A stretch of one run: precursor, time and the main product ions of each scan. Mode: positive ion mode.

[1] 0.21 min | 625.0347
│ M/Z │ I(rel) │
│ 393.9698 │ 4 │
│ 413.9779 │ 3 │
│ 455.9853 │ 3 │
│ 475.9940 │ 4 │
│ 477.9892 │ 7 │
│ 540.0039 │ 16 │
│ 541.0082 │ 5 │
│ 558.0165 │ 6 │
│ 622.0282 │ 100 │
│ 623.0306 │ 39 │

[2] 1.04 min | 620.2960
│ M/Z │ I(rel) │
│ 351.9583 │ 10 │
│ 393.9720 │ 27 │
│ 413.9757 │ 15 │
│ 415.9720 │ 14 │
│ 455.9867 │ 18 │
│ 475.9935 │ 23 │
│ 477.9891 │ 43 │
│ 540.0052 │ 100 │
│ 541.0094 │ 12 │
│ 558.0162 │ 33 │

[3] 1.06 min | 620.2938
│ M/Z │ I(rel) │
│ 289.9434 │ 14 │
│ 331.9529 │ 16 │
│ 393.9703 │ 23 │
│ 413.9760 │ 17 │
│ 415.9716 │ 16 │
│ 455.9866 │ 22 │
│ 475.9914 │ 26 │
│ 477.9885 │ 50 │
│ 540.0058 │ 100 │
│ 558.0155 │ 41 │

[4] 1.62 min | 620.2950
│ M/Z │ I(rel) │
│ 331.9522 │ 15 │
│ 393.9704 │ 31 │
│ 413.9756 │ 13 │
│ 415.9728 │ 15 │
│ 455.9853 │ 20 │
│ 475.9928 │ 21 │
│ 477.9889 │ 46 │
│ 540.0054 │ 100 │
│ 541.0095 │ 13 │
│ 558.0156 │ 29 │

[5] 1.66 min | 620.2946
│ M/Z │ I(rel) │
│ 331.9509 │ 15 │
│ 393.9696 │ 28 │
│ 413.9772 │ 19 │
│ 415.9727 │ 15 │
│ 455.9874 │ 17 │
│ 475.9936 │ 24 │
│ 477.9897 │ 42 │
│ 540.0059 │ 100 │
│ 541.0078 │ 12 │
│ 558.0184 │ 35 │

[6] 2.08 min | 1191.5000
│ M/Z │ I(rel) │
│ 337.2517 │ 12 │
│ 462.2666 │ 100 │
│ 463.2691 │ 29 │
│ 480.2772 │ 71 │
│ 481.2796 │ 22 │
│ 498.2871 │ 58 │
│ 499.2898 │ 18 │
│ 516.2979 │ 16 │
│ 1013.5775 │ 11 │
│ 1031.5889 │ 13 │

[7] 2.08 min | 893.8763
│ M/Z │ I(rel) │
│ 337.2516 │ 21 │
│ 338.2543 │ 5 │
│ 462.2663 │ 100 │
│ 463.2695 │ 32 │
│ 464.2663 │ 9 │
│ 478.2611 │ 6 │
│ 480.2766 │ 41 │
│ 481.2800 │ 13 │
│ 498.2864 │ 25 │
│ 499.2909 │ 9 │

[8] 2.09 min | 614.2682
│ M/Z │ I(rel) │
│ 126.0211 │ 10 │
│ 208.0640 │ 7 │
│ 227.1427 │ 9 │
│ 319.2400 │ 11 │
│ 337.2519 │ 36 │
│ 338.2549 │ 11 │
│ 462.2664 │ 100 │
│ 463.2685 │ 25 │
│ 464.2673 │ 8 │
│ 480.2763 │ 16 │

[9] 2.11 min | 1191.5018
│ M/Z │ I(rel) │
│ 337.2521 │ 12 │
│ 462.2666 │ 100 │
│ 463.2699 │ 32 │
│ 480.2770 │ 67 │
│ 481.2792 │ 19 │
│ 498.2865 │ 59 │
│ 499.2896 │ 19 │
│ 516.2982 │ 12 │
│ 1013.5751 │ 13 │
│ 1031.5869 │ 11 │

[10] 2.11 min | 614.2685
│ M/Z │ I(rel) │
│ 126.0213 │ 12 │
│ 208.0625 │ 8 │
│ 227.1432 │ 10 │
│ 319.2403 │ 14 │
│ 337.2520 │ 44 │
│ 338.2547 │ 9 │
│ 462.2661 │ 100 │
│ 463.2687 │ 35 │
│ 464.2664 │ 8 │
│ 480.2756 │ 18 │

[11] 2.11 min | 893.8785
│ M/Z │ I(rel) │
│ 337.2510 │ 26 │
│ 338.2558 │ 9 │
│ 462.2667 │ 100 │
│ 463.2691 │ 40 │
│ 464.2673 │ 10 │
│ 480.2763 │ 49 │
│ 481.2804 │ 14 │
│ 498.2858 │ 24 │
│ 499.2870 │ 7 │
│ 516.2950 │ 10 │

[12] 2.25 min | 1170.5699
│ M/Z │ I(rel) │
│ 343.1633 │ 10 │
│ 464.2801 │ 6 │
│ 465.2832 │ 3 │
│ 467.2455 │ 5 │
│ 482.2919 │ 4 │
│ 591.3163 │ 100 │
│ 592.3190 │ 39 │
│ 593.3298 │ 49 │
│ 594.3326 │ 17 │
│ 595.3453 │ 6 │

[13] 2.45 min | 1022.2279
│ M/Z │ I(rel) │
│ 337.2521 │ 7 │
│ 355.2633 │ 86 │
│ 356.2660 │ 23 │
│ 357.2686 │ 3 │
│ 373.2736 │ 100 │
│ 374.2770 │ 26 │
│ 375.2802 │ 4 │
│ 391.2835 │ 12 │
│ 392.2874 │ 4 │
│ 817.5798 │ 3 │

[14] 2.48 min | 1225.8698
│ M/Z │ I(rel) │
│ 337.2523 │ 4 │
│ 355.2635 │ 54 │
│ 356.2664 │ 11 │
│ 373.2394 │ 3 │
│ 373.2743 │ 100 │
│ 374.2770 │ 22 │
│ 375.2790 │ 3 │
│ 391.2836 │ 13 │
│ 392.2867 │ 3 │
│ 817.5793 │ 3 │

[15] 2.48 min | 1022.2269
│ M/Z │ I(rel) │
│ 161.1329 │ 5 │
│ 245.1546 │ 3 │
│ 337.2502 │ 13 │
│ 355.2624 │ 100 │
│ 356.2657 │ 28 │
│ 373.2727 │ 94 │
│ 374.2764 │ 30 │
│ 375.2776 │ 5 │
│ 391.2812 │ 12 │
│ 392.2895 │ 5 │

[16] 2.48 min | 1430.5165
│ M/Z │ I(rel) │
│ 353.2464 │ 6 │
│ 355.2621 │ 42 │
│ 356.2663 │ 13 │
│ 373.2731 │ 100 │
│ 374.2756 │ 32 │
│ 389.2666 │ 8 │
│ 391.2825 │ 25 │
│ 392.2871 │ 7 │
│ 817.5786 │ 13 │
│ 818.5809 │ 8 │

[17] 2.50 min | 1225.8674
│ M/Z │ I(rel) │
│ 337.2519 │ 4 │
│ 353.2467 │ 10 │
│ 355.2631 │ 48 │
│ 356.2661 │ 11 │
│ 371.2573 │ 7 │
│ 373.2736 │ 100 │
│ 374.2765 │ 22 │
│ 389.2683 │ 13 │
│ 391.2824 │ 11 │
│ 407.2787 │ 13 │

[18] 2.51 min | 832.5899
│ M/Z │ I(rel) │
│ 353.2468 │ 83 │
│ 354.2500 │ 25 │
│ 355.2612 │ 24 │
│ 371.2573 │ 83 │
│ 372.2605 │ 21 │
│ 373.2716 │ 30 │
│ 389.2679 │ 100 │
│ 390.2707 │ 27 │
│ 407.2786 │ 72 │
│ 429.2602 │ 20 │

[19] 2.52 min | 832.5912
│ M/Z │ I(rel) │
│ 353.2469 │ 100 │
│ 354.2498 │ 24 │
│ 355.2611 │ 44 │
│ 371.2573 │ 85 │
│ 372.2605 │ 22 │
│ 373.2721 │ 53 │
│ 389.2673 │ 100 │
│ 390.2700 │ 24 │
│ 391.2819 │ 29 │
│ 407.2774 │ 65 │

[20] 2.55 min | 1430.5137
│ M/Z │ I(rel) │
│ 337.2519 │ 4 │
│ 355.2623 │ 39 │
│ 356.2666 │ 11 │
│ 373.2733 │ 94 │
│ 374.2766 │ 28 │
│ 391.2836 │ 100 │
│ 392.2865 │ 28 │
│ 407.2780 │ 6 │
│ 817.5801 │ 25 │
│ 818.5848 │ 12 │

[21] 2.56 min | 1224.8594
│ M/Z │ I(rel) │
│ 337.2517 │ 6 │
│ 355.2631 │ 52 │
│ 356.2658 │ 12 │
│ 373.2734 │ 100 │
│ 374.2763 │ 24 │
│ 375.2784 │ 3 │
│ 391.2838 │ 87 │
│ 392.2867 │ 20 │
│ 817.5791 │ 12 │
│ 818.5826 │ 5 │

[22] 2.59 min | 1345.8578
│ M/Z │ I(rel) │
│ 355.2630 │ 20 │
│ 373.2725 │ 53 │
│ 374.2753 │ 14 │
│ 389.2665 │ 19 │
│ 391.2839 │ 22 │
│ 407.2778 │ 20 │
│ 413.3033 │ 100 │
│ 414.3074 │ 33 │
│ 415.3182 │ 26 │
│ 431.3139 │ 21 │

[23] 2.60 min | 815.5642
│ M/Z │ I(rel) │
│ 247.1689 │ 2 │
│ 337.2516 │ 3 │
│ 353.2468 │ 5 │
│ 355.2631 │ 35 │
│ 356.2653 │ 6 │
│ 371.2570 │ 4 │
│ 373.2742 │ 100 │
│ 374.2767 │ 14 │
│ 389.2675 │ 4 │
│ 407.2787 │ 2 │

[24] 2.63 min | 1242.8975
│ M/Z │ I(rel) │
│ 355.2635 │ 18 │
│ 356.2661 │ 4 │
│ 373.2750 │ 100 │
│ 374.2777 │ 27 │
│ 391.2843 │ 11 │
│ 426.3218 │ 49 │
│ 427.3246 │ 11 │
│ 799.5710 │ 4 │
│ 817.5830 │ 32 │
│ 818.5853 │ 14 │

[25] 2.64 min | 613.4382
│ M/Z │ I(rel) │
│ 159.1147 │ 10 │
│ 161.1326 │ 10 │
│ 245.1530 │ 11 │
│ 247.1682 │ 13 │
│ 261.1869 │ 12 │
│ 337.2518 │ 11 │
│ 355.2621 │ 100 │
│ 356.2634 │ 20 │
│ 373.2726 │ 99 │
│ 374.2762 │ 23 │

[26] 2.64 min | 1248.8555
│ M/Z │ I(rel) │
│ 355.2625 │ 29 │
│ 356.2650 │ 20 │
│ 373.2736 │ 77 │
│ 374.2765 │ 56 │
│ 426.3204 │ 45 │
│ 427.3243 │ 37 │
│ 431.2769 │ 100 │
│ 432.2792 │ 26 │
│ 818.5849 │ 19 │
│ 839.5619 │ 28 │

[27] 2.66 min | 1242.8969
│ M/Z │ I(rel) │
│ 355.2633 │ 24 │
│ 356.2663 │ 6 │
│ 373.2744 │ 100 │
│ 374.2772 │ 21 │
│ 391.2842 │ 11 │
│ 426.3215 │ 62 │
│ 427.3239 │ 14 │
│ 799.5718 │ 5 │
│ 817.5823 │ 30 │
│ 818.5850 │ 15 │

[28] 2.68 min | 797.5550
│ M/Z │ I(rel) │
│ 337.2508 │ 5 │
│ 353.2475 │ 11 │
│ 355.2625 │ 100 │
│ 356.2655 │ 23 │
│ 357.2713 │ 6 │
│ 371.2565 │ 9 │
│ 373.2729 │ 49 │
│ 374.2762 │ 12 │
│ 389.2679 │ 12 │
│ 390.2707 │ 4 │

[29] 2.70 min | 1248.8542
│ M/Z │ I(rel) │
│ 355.2631 │ 37 │
│ 356.2658 │ 21 │
│ 373.2732 │ 50 │
│ 374.2766 │ 52 │
│ 426.3204 │ 46 │
│ 427.3238 │ 34 │
│ 431.2761 │ 100 │
│ 432.2797 │ 23 │
│ 818.5876 │ 23 │
│ 839.5594 │ 25 │

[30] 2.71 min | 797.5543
│ M/Z │ I(rel) │
│ 337.2513 │ 5 │
│ 353.2465 │ 17 │
│ 355.2628 │ 100 │
│ 356.2657 │ 23 │
│ 357.2744 │ 6 │
│ 371.2578 │ 13 │
│ 372.2585 │ 4 │
│ 373.2724 │ 31 │
│ 374.2784 │ 10 │
│ 389.2685 │ 16 │

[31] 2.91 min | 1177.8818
│ M/Z │ I(rel) │
│ 195.1378 │ 2 │
│ 215.1776 │ 2 │
│ 243.2090 │ 2 │
│ 339.2681 │ 7 │
│ 340.2698 │ 2 │
│ 357.2783 │ 100 │
│ 358.2814 │ 26 │
│ 359.2855 │ 3 │
│ 375.2882 │ 20 │
│ 376.2910 │ 6 │

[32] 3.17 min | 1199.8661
│ M/Z │ I(rel) │
│ 357.2777 │ 4 │
│ 413.2665 │ 7 │
│ 414.2677 │ 2 │
│ 415.2807 │ 100 │
│ 416.2837 │ 28 │
│ 417.2870 │ 5 │
│ 433.2906 │ 14 │
│ 434.2944 │ 4 │
│ 807.5707 │ 8 │
│ 808.5723 │ 4 │

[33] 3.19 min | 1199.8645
│ M/Z │ I(rel) │
│ 357.2794 │ 2 │
│ 358.2809 │ 1 │
│ 415.2820 │ 100 │
│ 416.2852 │ 25 │
│ 417.2869 │ 4 │
│ 433.2925 │ 24 │
│ 434.2948 │ 6 │
│ 807.5727 │ 16 │
│ 808.5753 │ 9 │
│ 809.5805 │ 2 │

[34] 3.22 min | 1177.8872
│ M/Z │ I(rel) │
│ 339.2684 │ 12 │
│ 357.2800 │ 100 │
│ 357.9000 │ 4 │
│ 358.2831 │ 57 │
│ 359.2854 │ 5 │
│ 375.2895 │ 38 │
│ 376.2924 │ 7 │
│ 767.5814 │ 4 │
│ 785.5930 │ 26 │
│ 786.5956 │ 13 │

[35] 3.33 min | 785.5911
│ M/Z │ I(rel) │
│ 146.9811 │ 20 │
│ 184.0737 │ 100 │
│ 185.0792 │ 10 │
│ 282.2813 │ 11 │
│ 355.2634 │ 18 │
│ 356.2677 │ 9 │
│ 357.2766 │ 30 │
│ 358.2856 │ 18 │
│ 373.2739 │ 16 │
│ 482.3221 │ 9 │

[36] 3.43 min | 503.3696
│ M/Z │ I(rel) │
│ 106.0636 │ 5 │
│ 107.0874 │ 5 │
│ 184.0713 │ 6 │
│ 197.0634 │ 6 │
│ 241.1335 │ 8 │
│ 339.2469 │ 7 │
│ 445.2324 │ 6 │
│ 485.3594 │ 22 │
│ 501.3535 │ 6 │
│ 503.3695 │ 100 │

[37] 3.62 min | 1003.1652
│ M/Z │ I(rel) │
│ 104.1061 │ 32 │
│ 184.0728 │ 38 │
│ 459.2479 │ 28 │
│ 478.3281 │ 8 │
│ 496.3390 │ 100 │
│ 497.3428 │ 26 │
│ 518.3214 │ 81 │
│ 519.3243 │ 20 │
│ 991.6700 │ 13 │
│ 992.6699 │ 9 │

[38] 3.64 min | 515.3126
│ M/Z │ I(rel) │
│ 104.1064 │ 43 │
│ 146.9815 │ 20 │
│ 184.0738 │ 4 │
│ 216.9787 │ 2 │
│ 313.2723 │ 26 │
│ 314.2758 │ 2 │
│ 415.2212 │ 4 │
│ 459.2474 │ 100 │
│ 460.2494 │ 11 │
│ 478.3277 │ 5 │

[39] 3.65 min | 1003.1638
│ M/Z │ I(rel) │
│ 104.1059 │ 35 │
│ 184.0734 │ 33 │
│ 459.2464 │ 20 │
│ 460.2517 │ 9 │
│ 478.3270 │ 7 │
│ 496.3383 │ 100 │
│ 497.3412 │ 23 │
│ 518.3203 │ 72 │
│ 519.3242 │ 17 │
│ 991.6711 │ 10 │

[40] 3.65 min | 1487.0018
│ M/Z │ I(rel) │
│ 104.1063 │ 10 │
│ 184.0731 │ 11 │
│ 478.3316 │ 5 │
│ 496.3394 │ 100 │
│ 497.3428 │ 26 │
│ 498.3438 │ 4 │
│ 599.4365 │ 5 │
│ 991.6688 │ 35 │
│ 992.6754 │ 28 │
│ 993.6719 │ 7 │

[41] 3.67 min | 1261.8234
│ M/Z │ I(rel) │
│ 104.1063 │ 29 │
│ 184.0733 │ 20 │
│ 459.2471 │ 22 │
│ 496.3386 │ 15 │
│ 510.3556 │ 7 │
│ 518.3207 │ 100 │
│ 519.3237 │ 22 │
│ 1013.6495 │ 21 │
│ 1014.6575 │ 15 │
│ 1015.6591 │ 7 │

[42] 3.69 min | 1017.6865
│ M/Z │ I(rel) │
│ 104.1060 │ 25 │
│ 184.0732 │ 100 │
│ 459.2472 │ 19 │
│ 496.3398 │ 65 │
│ 497.3411 │ 16 │
│ 518.3203 │ 45 │
│ 519.3243 │ 23 │
│ 522.3540 │ 37 │
│ 523.3572 │ 11 │
│ 1017.6854 │ 16 │

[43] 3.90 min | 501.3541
│ M/Z │ I(rel) │
│ 124.9212 │ 4 │
│ 130.0315 │ 4 │
│ 184.0756 │ 6 │
│ 186.0813 │ 10 │
│ 267.2510 │ 3 │
│ 294.0315 │ 3 │
│ 314.2794 │ 3 │
│ 443.2449 │ 6 │
│ 499.3185 │ 4 │
│ 501.3542 │ 100 │

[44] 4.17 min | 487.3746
│ M/Z │ I(rel) │
│ 97.0629 │ 4 │
│ 114.0915 │ 5 │
│ 148.0391 │ 5 │
│ 173.1367 │ 4 │
│ 274.1148 │ 4 │
│ 416.0806 │ 4 │
│ 423.0269 │ 5 │
│ 432.2346 │ 4 │
│ 469.3542 │ 10 │
│ 487.3724 │ 100 │

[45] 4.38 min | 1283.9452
│ M/Z │ I(rel) │
│ 86.0944 │ 5 │
│ 184.0733 │ 100 │
│ 185.0762 │ 11 │
│ 524.3712 │ 41 │
│ 525.3754 │ 14 │
│ 546.3513 │ 11 │
│ 758.5696 │ 6 │
│ 760.5841 │ 37 │
│ 761.5881 │ 13 │
│ 1283.9415 │ 19 │

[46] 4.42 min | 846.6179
│ M/Z │ I(rel) │
│ 86.0951 │ 2 │
│ 104.1063 │ 34 │
│ 105.1089 │ 2 │
│ 146.9819 │ 4 │
│ 487.2788 │ 81 │
│ 488.2831 │ 21 │
│ 489.2807 │ 3 │
│ 546.3518 │ 100 │
│ 547.3558 │ 30 │
│ 548.3588 │ 7 │

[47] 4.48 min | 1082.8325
│ M/Z │ I(rel) │
│ 146.9818 │ 34 │
│ 599.5004 │ 20 │
│ 600.5032 │ 7 │
│ 723.4932 │ 34 │
│ 724.4969 │ 17 │
│ 780.5528 │ 15 │
│ 781.5555 │ 10 │
│ 782.5669 │ 100 │
│ 783.5679 │ 53 │
│ 784.5742 │ 13 │

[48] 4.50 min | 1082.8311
│ M/Z │ I(rel) │
│ 146.9820 │ 29 │
│ 577.5217 │ 8 │
│ 599.4988 │ 21 │
│ 600.5005 │ 8 │
│ 723.4927 │ 41 │
│ 724.4980 │ 14 │
│ 780.5510 │ 13 │
│ 782.5663 │ 100 │
│ 783.5693 │ 41 │
│ 784.5770 │ 14 │

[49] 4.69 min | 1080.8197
│ M/Z │ I(rel) │
│ 146.9816 │ 30 │
│ 577.5167 │ 9 │
│ 599.5010 │ 26 │
│ 600.5015 │ 7 │
│ 723.4910 │ 33 │
│ 724.4962 │ 14 │
│ 780.5478 │ 14 │
│ 782.5654 │ 100 │
│ 783.5691 │ 43 │
│ 784.5717 │ 22 │

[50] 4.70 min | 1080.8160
│ M/Z │ I(rel) │
│ 146.9818 │ 29 │
│ 577.5177 │ 10 │
│ 599.4999 │ 21 │
│ 600.5052 │ 11 │
│ 723.4911 │ 35 │
│ 724.4981 │ 13 │
│ 780.5484 │ 14 │
│ 782.5645 │ 100 │
│ 783.5694 │ 50 │
│ 784.5726 │ 15 │

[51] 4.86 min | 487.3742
│ M/Z │ I(rel) │
│ 130.0794 │ 26 │
│ 133.0992 │ 28 │
│ 175.0338 │ 22 │
│ 178.1245 │ 30 │
│ 197.0813 │ 93 │
│ 215.1766 │ 22 │
│ 305.1576 │ 22 │
│ 321.2740 │ 24 │
│ 324.2638 │ 29 │
│ 485.3625 │ 100 │

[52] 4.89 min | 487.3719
│ M/Z │ I(rel) │
│ 95.0860 │ 7 │
│ 109.0624 │ 5 │
│ 197.0831 │ 13 │
│ 202.1161 │ 5 │
│ 217.1616 │ 7 │
│ 320.9837 │ 5 │
│ 377.1556 │ 5 │
│ 485.3206 │ 11 │
│ 485.3629 │ 7 │
│ 487.3660 │ 100 │

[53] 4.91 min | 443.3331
│ M/Z │ I(rel) │
│ 137.0940 │ 5 │
│ 149.0940 │ 13 │
│ 161.1339 │ 9 │
│ 165.0905 │ 10 │
│ 176.9887 │ 5 │
│ 177.0920 │ 5 │
│ 189.0865 │ 6 │
│ 347.2483 │ 5 │
│ 441.2404 │ 5 │
│ 443.3326 │ 100 │

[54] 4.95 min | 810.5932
│ M/Z │ I(rel) │
│ 146.9808 │ 22 │
│ 184.0728 │ 100 │
│ 552.5342 │ 22 │
│ 553.5466 │ 10 │
│ 625.5144 │ 9 │
│ 626.5217 │ 9 │
│ 627.5293 │ 11 │
│ 750.5838 │ 8 │
│ 808.5859 │ 11 │
│ 810.5955 │ 11 │

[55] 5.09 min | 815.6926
│ M/Z │ I(rel) │
│ 97.1022 │ 3 │
│ 104.1060 │ 5 │
│ 141.1552 │ 3 │
│ 146.9807 │ 6 │
│ 184.0725 │ 100 │
│ 185.0767 │ 12 │
│ 326.3017 │ 3 │
│ 552.4611 │ 3 │
│ 552.5340 │ 21 │
│ 553.5354 │ 14 │

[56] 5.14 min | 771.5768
│ M/Z │ I(rel) │
│ 146.9809 │ 20 │
│ 184.0730 │ 100 │
│ 185.0749 │ 12 │
│ 563.4976 │ 2 │
│ 577.5169 │ 3 │
│ 578.5394 │ 3 │
│ 585.4798 │ 3 │
│ 599.4936 │ 5 │
│ 723.4959 │ 2 │
│ 724.4897 │ 3 │

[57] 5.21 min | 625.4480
│ M/Z │ I(rel) │
│ 289.9437 │ 4 │
│ 413.9772 │ 4 │
│ 455.9916 │ 5 │
│ 475.9931 │ 5 │
│ 477.9871 │ 8 │
│ 540.0068 │ 16 │
│ 541.0051 │ 6 │
│ 558.0179 │ 6 │
│ 622.0286 │ 100 │
│ 623.0322 │ 42 │

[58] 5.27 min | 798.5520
│ M/Z │ I(rel) │
│ 86.0936 │ 7 │
│ 124.9971 │ 7 │
│ 137.1338 │ 7 │
│ 146.9841 │ 11 │
│ 184.0727 │ 100 │
│ 185.0772 │ 8 │
│ 520.5039 │ 6 │
│ 538.4044 │ 7 │
│ 538.5167 │ 60 │
│ 539.5179 │ 40 │

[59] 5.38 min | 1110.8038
│ M/Z │ I(rel) │
│ 146.9820 │ 36 │
│ 577.5142 │ 11 │
│ 599.5001 │ 29 │
│ 600.5035 │ 9 │
│ 723.4913 │ 38 │
│ 724.4957 │ 19 │
│ 725.5007 │ 12 │
│ 782.5662 │ 100 │
│ 783.5679 │ 44 │
│ 784.5696 │ 13 │

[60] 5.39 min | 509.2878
│ M/Z │ I(rel) │
│ 95.0857 │ 7 │
│ 109.1019 │ 7 │
│ 135.1208 │ 11 │
│ 145.1003 │ 7 │
│ 150.0131 │ 6 │
│ 184.0724 │ 12 │
│ 195.0614 │ 6 │
│ 373.2171 │ 7 │
│ 451.2280 │ 10 │
│ 509.2842 │ 100 │

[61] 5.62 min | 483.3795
│ M/Z │ I(rel) │
│ 138.1007 │ 7 │
│ 161.1413 │ 8 │
│ 165.0898 │ 28 │
│ 195.1308 │ 7 │
│ 208.0475 │ 7 │
│ 286.2191 │ 8 │
│ 321.2715 │ 13 │
│ 479.8382 │ 7 │
│ 481.3546 │ 9 │
│ 483.3788 │ 100 │

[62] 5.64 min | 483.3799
│ M/Z │ I(rel) │
│ 85.0264 │ 11 │
│ 95.0584 │ 9 │
│ 95.0837 │ 11 │
│ 104.1100 │ 10 │
│ 165.0901 │ 19 │
│ 171.0806 │ 12 │
│ 293.1103 │ 10 │
│ 321.2776 │ 26 │
│ 322.2849 │ 9 │
│ 483.3775 │ 100 │

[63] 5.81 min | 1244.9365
│ M/Z │ I(rel) │
│ 146.9805 │ 18 │
│ 599.5024 │ 14 │
│ 600.5013 │ 9 │
│ 723.4926 │ 30 │
│ 724.4952 │ 18 │
│ 780.5527 │ 22 │
│ 781.5486 │ 8 │
│ 782.5652 │ 100 │
│ 783.5670 │ 49 │
│ 784.5771 │ 16 │

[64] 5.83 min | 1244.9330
│ M/Z │ I(rel) │
│ 86.0971 │ 8 │
│ 146.9802 │ 20 │
│ 599.4999 │ 13 │
│ 723.4915 │ 22 │
│ 724.4978 │ 15 │
│ 780.5479 │ 17 │
│ 781.5552 │ 10 │
│ 782.5644 │ 100 │
│ 783.5718 │ 44 │
│ 784.5745 │ 16 │

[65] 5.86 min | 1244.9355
│ M/Z │ I(rel) │
│ 146.9833 │ 19 │
│ 597.4821 │ 10 │
│ 599.4973 │ 13 │
│ 721.4655 │ 7 │
│ 723.4941 │ 28 │
│ 780.5518 │ 13 │
│ 781.5620 │ 14 │
│ 782.5688 │ 100 │
│ 783.5695 │ 42 │
│ 784.5723 │ 12 │

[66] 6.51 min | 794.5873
│ M/Z │ I(rel) │
│ 125.0001 │ 5 │
│ 146.9804 │ 13 │
│ 184.0729 │ 100 │
│ 185.0766 │ 20 │
│ 186.0806 │ 5 │
│ 611.5816 │ 3 │
│ 735.5438 │ 3 │
│ 782.5680 │ 3 │
│ 783.5759 │ 5 │
│ 792.6057 │ 3 │

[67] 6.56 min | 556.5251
│ M/Z │ I(rel) │
│ 91.0515 │ 9 │
│ 95.0870 │ 11 │
│ 252.2660 │ 33 │
│ 256.2622 │ 17 │
│ 264.2694 │ 100 │
│ 265.2724 │ 23 │
│ 282.2800 │ 32 │
│ 283.2827 │ 14 │
│ 298.2709 │ 12 │
│ 300.2924 │ 13 │

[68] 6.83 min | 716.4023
│ M/Z │ I(rel) │
│ 98.9793 │ 7 │
│ 109.1020 │ 9 │
│ 113.0433 │ 7 │
│ 119.0855 │ 100 │
│ 127.0358 │ 7 │
│ 133.0649 │ 8 │
│ 171.0159 │ 9 │
│ 177.1107 │ 11 │
│ 184.0727 │ 88 │
│ 303.1762 │ 19 │

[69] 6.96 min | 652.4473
│ M/Z │ I(rel) │
│ 218.1554 │ 100 │
│ 219.1547 │ 23 │
│ 250.2555 │ 6 │
│ 253.2767 │ 8 │
│ 264.2688 │ 36 │
│ 265.2748 │ 6 │
│ 282.2828 │ 7 │
│ 435.2493 │ 7 │
│ 435.2979 │ 77 │
│ 436.3016 │ 15 │

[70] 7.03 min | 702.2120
│ M/Z │ I(rel) │
│ 167.0536 │ 29 │
│ 184.0724 │ 25 │
│ 223.0629 │ 56 │
│ 225.0424 │ 43 │
│ 285.0089 │ 45 │
│ 299.0607 │ 83 │
│ 355.0674 │ 100 │
│ 356.0677 │ 32 │
│ 357.0669 │ 33 │
│ 359.0274 │ 65 │

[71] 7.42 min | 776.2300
│ M/Z │ I(rel) │
│ 223.0633 │ 26 │
│ 225.0434 │ 28 │
│ 285.0100 │ 31 │
│ 299.0626 │ 62 │
│ 300.0605 │ 28 │
│ 355.0685 │ 100 │
│ 356.0689 │ 30 │
│ 359.0282 │ 45 │
│ 371.1038 │ 44 │
│ 373.0875 │ 26 │

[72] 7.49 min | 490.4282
│ M/Z │ I(rel) │
│ 110.0212 │ 8 │
│ 149.1008 │ 10 │
│ 153.1243 │ 9 │
│ 165.0893 │ 67 │
│ 166.0958 │ 10 │
│ 195.1032 │ 9 │
│ 207.1017 │ 100 │
│ 208.1054 │ 26 │
│ 275.1974 │ 8 │
│ 302.8106 │ 8 │

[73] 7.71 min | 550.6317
│ M/Z │ I(rel) │
│ 107.0834 │ 9 │
│ 188.1294 │ 7 │
│ 215.1387 │ 7 │
│ 252.2646 │ 8 │
│ 264.2581 │ 8 │
│ 269.3095 │ 12 │
│ 280.2617 │ 7 │
│ 282.2842 │ 7 │
│ 300.2889 │ 16 │
│ 550.6270 │ 100 │

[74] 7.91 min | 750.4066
│ M/Z │ I(rel) │
│ 106.0667 │ 10 │
│ 133.0901 │ 11 │
│ 184.0758 │ 13 │
│ 266.1165 │ 11 │
│ 468.2974 │ 10 │
│ 581.6170 │ 10 │
│ 709.3781 │ 100 │
│ 710.3834 │ 63 │
│ 711.3817 │ 45 │
│ 712.3820 │ 12 │

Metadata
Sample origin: Mus musculus
Instrument: impact
Genotype: ApoE knockout
Material: feces
Dataset: ApoE-Knockout Mice Hypoxia Antibiotics
